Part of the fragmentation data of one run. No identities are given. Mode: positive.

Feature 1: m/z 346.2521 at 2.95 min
98.9856 ... 5
98.9937 ... 2
102.1297 ... 1
118.0680 ... 2
125.0964 ... 1
135.1180 ... 2
174.9859 ... 7
199.1704 ... 3
250.9957 ... 2
252.9983 ... 7
286.1658 ... 5
297.2842 ... 5
305.2406 ... 1
311.2664 ... 2
329.0091 ... 27
329.0849 ... 7
329.1605 ... 3
329.1899 ... 4
329.2585 ... 3
329.3167 ... 3
346.2529 ... 100

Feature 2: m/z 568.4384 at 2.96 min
256.3010 ... 100
449.2460 ... 5
510.2895 ... 9

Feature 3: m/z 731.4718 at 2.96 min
165.0888 ... 6
247.2054 ... 7
291.2271 ... 4
588.3171 ... 4
602.2916 ... 7
658.3630 ... 9
671.3269 ... 7
714.4077 ... 9
714.4962 ... 5
722.9579 ... 100
731.4684 ... 100

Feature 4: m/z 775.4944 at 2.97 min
291.2302 ... 9
301.1062 ... 5
477.1999 ... 4
766.9499 ... 7
766.9908 ... 74
767.4738 ... 7
775.4976 ... 100

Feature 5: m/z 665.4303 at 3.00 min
256.2970 ... 6
257.3032 ... 4
291.2362 ... 4
585.3492 ... 3
593.8488 ... 5
656.9177 ... 78
657.4169 ... 5
665.4299 ... 100

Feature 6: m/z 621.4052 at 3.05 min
247.2047 ... 5
256.2948 ... 9
291.2346 ... 5
549.8228 ... 6
561.1683 ... 5
612.8900 ... 90
613.3893 ... 11
613.4271 ... 5
621.4037 ... 100

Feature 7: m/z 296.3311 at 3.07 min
149.0233 ... 100
205.0856 ... 18
279.1593 ... 19
296.3311 ... 36

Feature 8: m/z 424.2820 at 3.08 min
58.0642 ... 2
84.0842 ... 3
133.0830 ... 4
135.0786 ... 2
141.0889 ... 3
149.0603 ... 2
222.1197 ... 3
237.1464 ... 20
239.1508 ... 6
265.1374 ... 2
266.1552 ... 11
323.2224 ... 5
366.3329 ... 6
383.2472 ... 5
388.3676 ... 6
389.3167 ... 6
406.3697 ... 6
406.4012 ... 4
407.3387 ... 15
407.4041 ... 3
422.2763 ... 7
424.2790 ... 100

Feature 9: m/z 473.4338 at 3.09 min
59.0625 ... 59
88.1133 ... 100
97.0994 ... 4
111.0976 ... 5
123.0759 ... 6
249.0686 ... 5
282.3113 ... 14
301.1382 ... 33
361.1974 ... 8
391.3440 ... 6
413.2207 ... 9
413.2616 ... 12
415.2632 ... 9
420.2410 ... 12
456.3694 ... 6
471.9011 ... 6

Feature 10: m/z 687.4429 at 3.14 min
124.9969 ... 3
149.0226 ... 12
150.0251 ... 5
247.2059 ... 7
279.1534 ... 15
291.2225 ... 5
296.3322 ... 7
297.3347 ... 4
301.1212 ... 5
343.1420 ... 3
391.2874 ... 20
392.2891 ... 30
408.3279 ... 8
409.4096 ... 4
507.4637 ... 7
627.2274 ... 4
670.4962 ... 9
670.5132 ... 4
678.9259 ... 61
678.9653 ... 6
679.4366 ... 3
687.4396 ... 100

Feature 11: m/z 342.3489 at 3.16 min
301.1419 ... 100
324.3619 ... 48
325.3108 ... 5

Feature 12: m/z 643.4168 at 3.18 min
365.1346 ... 5
626.4910 ... 5
634.9063 ... 70
643.4094 ... 100

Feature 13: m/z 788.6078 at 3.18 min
177.1097 ... 1
184.0739 ... 1
309.2102 ... 3
310.2170 ... 4
383.2516 ... 2
384.2539 ... 2
401.2599 ... 1
402.2640 ... 1
443.2699 ... 12
444.2766 ... 14
603.5380 ... 9
635.5080 ... 2
636.4951 ... 1
654.4950 ... 2
654.5336 ... 1
728.5424 ... 12
771.5699 ... 5
771.5975 ... 3
771.6229 ... 2
786.0502 ... 1
786.1135 ... 1
788.6041 ... 100

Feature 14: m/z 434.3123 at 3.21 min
59.0631 ... 7
123.1259 ... 2
125.0986 ... 4
181.9526 ... 2
223.1398 ... 2
241.1951 ... 4
289.2535 ... 3
353.3322 ... 14
381.3093 ... 8
381.3253 ... 7
398.2415 ... 5
399.2418 ... 5
399.3284 ... 34
399.3603 ... 2
417.2711 ... 7
417.3192 ... 2
417.3587 ... 11
434.3121 ... 100

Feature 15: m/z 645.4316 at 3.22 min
301.1401 ... 100
367.2842 ... 12
645.4324 ... 27

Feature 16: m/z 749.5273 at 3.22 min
391.2138 ... 5
405.2299 ... 3
437.2559 ... 4
465.2502 ... 20
615.4587 ... 13
629.4739 ... 6
689.4976 ... 65
714.4214 ... 4
749.5251 ... 100

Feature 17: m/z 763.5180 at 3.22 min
309.2116 ... 15
383.2468 ... 6
383.2706 ... 1
401.2625 ... 6
419.2163 ... 5
419.3289 ... 1
475.2925 ... 3
635.4924 ... 10
653.4940 ... 8
653.5181 ... 6
690.4552 ... 2
727.5408 ... 20
763.5071 ... 100

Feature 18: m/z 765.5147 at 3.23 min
309.2074 ... 7
367.2798 ... 2
383.2610 ... 2
384.2562 ... 2
401.2573 ... 3
421.2239 ... 2
421.2445 ... 2
453.2357 ... 2
481.2128 ... 2
481.2397 ... 3
635.4854 ... 3
635.5055 ... 2
653.5068 ... 7
655.5096 ... 2
705.4399 ... 3
705.4716 ... 15
727.5376 ... 11
727.5703 ... 2
729.5294 ... 2
729.6857 ... 4
763.0728 ... 2
765.5093 ... 100

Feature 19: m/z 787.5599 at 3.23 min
309.2110 ... 17
383.2481 ... 7
401.2632 ... 6
443.2657 ... 69
635.4977 ... 5
653.5117 ... 5
667.5225 ... 4
727.5391 ... 28
787.5554 ... 100

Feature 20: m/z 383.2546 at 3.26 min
301.1400 ... 43
323.2240 ... 75
324.2308 ... 4
341.2284 ... 6
365.3533 ... 5
383.2547 ... 100

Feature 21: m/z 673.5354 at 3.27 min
227.1203 ... 5
282.3166 ... 5
283.3192 ... 8
329.2435 ... 100
367.2804 ... 15
367.2943 ... 4
389.2567 ... 6
484.3694 ... 4
613.5138 ... 6
664.9171 ... 5
673.5396 ... 94

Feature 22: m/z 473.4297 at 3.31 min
59.0629 ... 10
88.1127 ... 56
386.2668 ... 2
413.2636 ... 11
415.2700 ... 3
473.4263 ... 100

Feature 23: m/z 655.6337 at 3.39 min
270.3153 ... 100
638.3339 ... 48
638.3696 ... 14
655.6358 ... 66

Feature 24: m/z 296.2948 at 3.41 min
149.0233 ... 100
205.0858 ... 18
279.1593 ... 17
296.2937 ... 43

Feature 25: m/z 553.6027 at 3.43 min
270.3154 ... 100
553.6024 ... 14

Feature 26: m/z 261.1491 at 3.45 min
71.9585 ... 8
98.9759 ... 100
99.9794 ... 15
140.0038 ... 40
142.0326 ... 18
158.9958 ... 27
159.0325 ... 17
160.0010 ... 23
201.0252 ... 4
201.0576 ... 19
201.1043 ... 17

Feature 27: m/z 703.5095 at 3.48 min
133.0896 ... 3
184.0716 ... 5
312.2969 ... 5
312.3200 ... 5
312.3632 ... 69
313.1518 ... 6
313.3291 ... 9
313.3645 ... 38
695.0005 ... 32
703.5022 ... 100

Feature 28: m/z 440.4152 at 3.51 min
59.0627 ... 9
88.1105 ... 5
99.0089 ... 4
180.9892 ... 6
198.1512 ... 8
198.9875 ... 6
221.1186 ... 9
298.3063 ... 5
380.2621 ... 8
381.3059 ... 3
382.2726 ... 11
382.3535 ... 4
399.2526 ... 27
399.3049 ... 37
405.3727 ... 17
422.3669 ... 9
422.4386 ... 9
423.2673 ... 12
423.3500 ... 3
423.3791 ... 9
423.4080 ... 9
440.4205 ... 100

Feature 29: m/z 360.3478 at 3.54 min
69.0720 ... 5
83.0866 ... 4
88.1133 ... 4
97.1035 ... 7
105.0339 ... 17
156.9615 ... 5
163.0753 ... 100
258.9566 ... 5
268.2962 ... 4
301.1410 ... 22
325.1838 ... 5
342.2450 ... 4
342.3089 ... 4
343.1003 ... 7
343.1519 ... 20
343.2712 ... 6
343.3246 ... 55
360.3530 ... 68

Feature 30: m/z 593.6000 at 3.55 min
89.0606 ... 19
133.0863 ... 25
177.1119 ... 15
199.1237 ... 4
221.1356 ... 10
265.1628 ... 6
284.2937 ... 69
284.3287 ... 13
293.2809 ... 6
296.3300 ... 74
298.3105 ... 34
310.3101 ... 48
341.3420 ... 5
385.3708 ... 7
450.2732 ... 6
458.7897 ... 12
459.2842 ... 4
576.4078 ... 4
584.9280 ... 100
585.4300 ... 11
591.3649 ... 5
593.5992 ... 42

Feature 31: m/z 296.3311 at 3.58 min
149.0234 ... 71
205.0844 ... 14
279.1582 ... 16
296.3309 ... 100

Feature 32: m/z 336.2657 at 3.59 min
55.0569 ... 1
71.0861 ... 1
123.0761 ... 1
177.0657 ... 1
276.2931 ... 1
319.2817 ... 9
336.2675 ... 100

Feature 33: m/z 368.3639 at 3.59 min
59.0629 ... 63
71.0620 ... 6
88.1137 ... 5
89.1145 ... 4
293.2796 ... 3
310.3099 ... 31
350.3621 ... 3
368.3678 ... 100

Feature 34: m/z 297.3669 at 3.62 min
69.0727 ... 6
97.1025 ... 5
111.1136 ... 5
121.0302 ... 5
122.0322 ... 5
149.0231 ... 100
150.0271 ... 93
205.0892 ... 10
206.0895 ... 21
255.1512 ... 5
256.2651 ... 7
280.1656 ... 40

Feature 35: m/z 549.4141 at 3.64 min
89.0618 ... 3
133.0867 ... 6
177.1129 ... 6
199.1279 ... 2
221.1424 ... 2
265.1653 ... 4
270.2827 ... 2
270.3182 ... 13
271.2784 ... 2
271.3186 ... 17
317.1113 ... 4
335.1184 ... 2
341.3448 ... 4
406.2462 ... 4
414.7641 ... 2
485.3006 ... 1
489.2522 ... 6
489.2840 ... 2
503.3106 ... 1
532.3819 ... 2
540.9044 ... 35
549.4147 ... 100

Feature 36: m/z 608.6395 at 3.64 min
298.3112 ... 100
299.3142 ... 94

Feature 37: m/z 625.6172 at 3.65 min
298.3107 ... 11
299.3198 ... 6
315.3160 ... 5
316.3196 ... 100
328.3261 ... 6
625.6223 ... 38

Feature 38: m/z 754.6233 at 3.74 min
298.3123 ... 11
298.3473 ... 35
401.2243 ... 8
457.2870 ... 16
754.6178 ... 100

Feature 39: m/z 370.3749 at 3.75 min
59.0629 ... 11
88.1124 ... 1
97.1034 ... 1
293.2756 ... 2
308.3398 ... 2
310.3113 ... 7
312.3310 ... 2
312.3376 ... 1
322.3405 ... 1
325.3237 ... 2
325.3415 ... 2
352.3085 ... 2
352.3585 ... 26
352.4015 ... 2
353.3439 ... 10
370.3701 ... 100

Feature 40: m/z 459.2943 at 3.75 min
290.1011 ... 3
291.1043 ... 5
301.1435 ... 9
346.1666 ... 10
347.1670 ... 20
402.2296 ... 20
403.2314 ... 75
442.3130 ... 4
459.2932 ... 100

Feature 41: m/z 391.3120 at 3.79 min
149.0238 ... 100
167.0344 ... 14
279.1602 ... 8

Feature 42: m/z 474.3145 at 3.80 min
345.1613 ... 19
401.2232 ... 80
457.2873 ... 100
474.3129 ... 14

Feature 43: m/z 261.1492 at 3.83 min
98.9739 ... 100
98.9873 ... 14
99.9796 ... 19
107.0490 ... 37
135.0823 ... 17
140.0027 ... 40
141.0017 ... 17
141.0114 ... 6
158.9938 ... 21
159.0288 ... 21
159.0460 ... 18
160.0092 ... 67
160.0386 ... 24
200.0573 ... 7
201.0607 ... 7
203.0278 ... 27
219.1268 ... 28
226.1453 ... 29
244.1110 ... 23

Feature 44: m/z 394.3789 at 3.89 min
59.0627 ... 87
149.0218 ... 15
150.0259 ... 23
151.0289 ... 21
152.0303 ... 7
169.0369 ... 6
293.2080 ... 5
376.2580 ... 4
377.2635 ... 88
377.3388 ... 9
394.3789 ... 100

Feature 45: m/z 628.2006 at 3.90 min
207.0289 ... 5
223.0623 ... 23
241.0789 ... 4
266.9998 ... 14
281.0535 ... 22
297.0823 ... 10
341.0233 ... 15
355.0697 ... 87
371.1026 ... 100
429.0885 ... 10
445.1200 ... 26
593.1566 ... 10
611.1744 ... 5
628.1962 ... 77

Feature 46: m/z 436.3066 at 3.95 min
149.0229 ... 71
167.0332 ... 11
261.1472 ... 6
279.1588 ... 13
376.2627 ... 7
377.1241 ... 12
391.2853 ... 100
419.3740 ... 36

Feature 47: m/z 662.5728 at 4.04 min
272.2942 ... 100
284.3324 ... 32
285.3335 ... 10
379.3478 ... 4
662.5737 ... 90

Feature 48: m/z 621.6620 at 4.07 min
284.3311 ... 100
285.3340 ... 6
338.3414 ... 18
621.6629 ... 19

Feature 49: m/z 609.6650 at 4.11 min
284.3318 ... 100
326.3413 ... 35
609.6671 ... 30

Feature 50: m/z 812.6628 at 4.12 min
284.3304 ... 59
627.5347 ... 7
812.6697 ... 100

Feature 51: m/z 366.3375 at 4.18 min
88.1134 ... 100
348.3256 ... 13
366.3386 ... 37

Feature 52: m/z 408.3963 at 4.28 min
149.0228 ... 100
167.0334 ... 13
279.1601 ... 10
336.3267 ... 8
391.2827 ... 63
408.3940 ... 10

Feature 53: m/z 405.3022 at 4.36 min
57.0717 ... 7
59.0697 ... 2
71.0852 ... 8
85.1001 ... 1
113.0962 ... 1
113.1397 ... 1
127.1496 ... 7
135.0798 ... 7
149.0226 ... 31
261.1541 ... 10
275.1563 ... 18
279.1673 ... 4
293.1808 ... 3
301.1454 ... 4
309.1832 ... 2
321.2056 ... 4
405.3058 ... 100

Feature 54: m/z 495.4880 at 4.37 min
208.1656 ... 2
268.2946 ... 1
308.3274 ... 1
413.2688 ... 15
434.4787 ... 2
437.4203 ... 1
460.4575 ... 3
477.4751 ... 30
478.4668 ... 6
495.4871 ... 100

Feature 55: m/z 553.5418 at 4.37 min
477.4804 ... 16
478.4637 ... 5
495.4863 ... 100
536.4602 ... 20
553.5376 ... 21

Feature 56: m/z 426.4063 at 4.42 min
59.0623 ... 75
88.1151 ... 88
89.1162 ... 28
110.0590 ... 18
338.3355 ... 15
339.3474 ... 98
349.3226 ... 35
349.3458 ... 16
353.3699 ... 32
366.3344 ... 32
367.3392 ... 40
368.3901 ... 63
391.3609 ... 79
391.3810 ... 25
408.3597 ... 68
408.3882 ... 25
408.4186 ... 89
408.4387 ... 30
408.4571 ... 34
409.3355 ... 93
409.3650 ... 89
409.4027 ... 100

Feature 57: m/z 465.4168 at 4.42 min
59.0626 ... 60
74.0970 ... 49
75.1039 ... 15
81.0754 ... 9
107.0493 ... 10
121.0650 ... 8
135.0742 ... 45
149.0589 ... 14
177.1312 ... 7
189.1128 ... 7
284.3210 ... 4
301.1382 ... 17
301.1446 ... 13
348.3235 ... 100
348.3455 ... 14
405.2325 ... 10
405.3902 ... 5
407.3521 ... 10
407.3868 ... 15
412.2637 ... 10
429.3761 ... 5
448.2532 ... 5

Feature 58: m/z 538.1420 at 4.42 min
207.0334 ... 56
223.0566 ... 28
223.0688 ... 62
281.0501 ... 100
281.0683 ... 26
283.0456 ... 7
284.3318 ... 14
297.0819 ... 18
299.0580 ... 11
299.0703 ... 11
366.3741 ... 8
397.3507 ... 67
397.3845 ... 8
413.2515 ... 12
477.3322 ... 27
520.3829 ... 9
521.0844 ... 14
521.1221 ... 51
521.1454 ... 32

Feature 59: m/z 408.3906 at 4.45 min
113.1312 ... 4
149.0233 ... 100
167.0328 ... 13
279.1591 ... 9
391.2825 ... 73
408.3888 ... 15

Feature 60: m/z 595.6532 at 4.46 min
184.0744 ... 27
185.0799 ... 5
205.1929 ... 4
256.9698 ... 7
258.2762 ... 12
270.3159 ... 8
271.3298 ... 6
284.3333 ... 100
298.3130 ... 5
298.3326 ... 8
537.5093 ... 4
537.5436 ... 6
563.5344 ... 18
577.4728 ... 9

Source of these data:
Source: Mus musculus
Sample: strain: C57BL/6; time: 24 weeks of age; treatment: high-fat diet plus streptozotocin; material: dorsal root ganglia
Dataset: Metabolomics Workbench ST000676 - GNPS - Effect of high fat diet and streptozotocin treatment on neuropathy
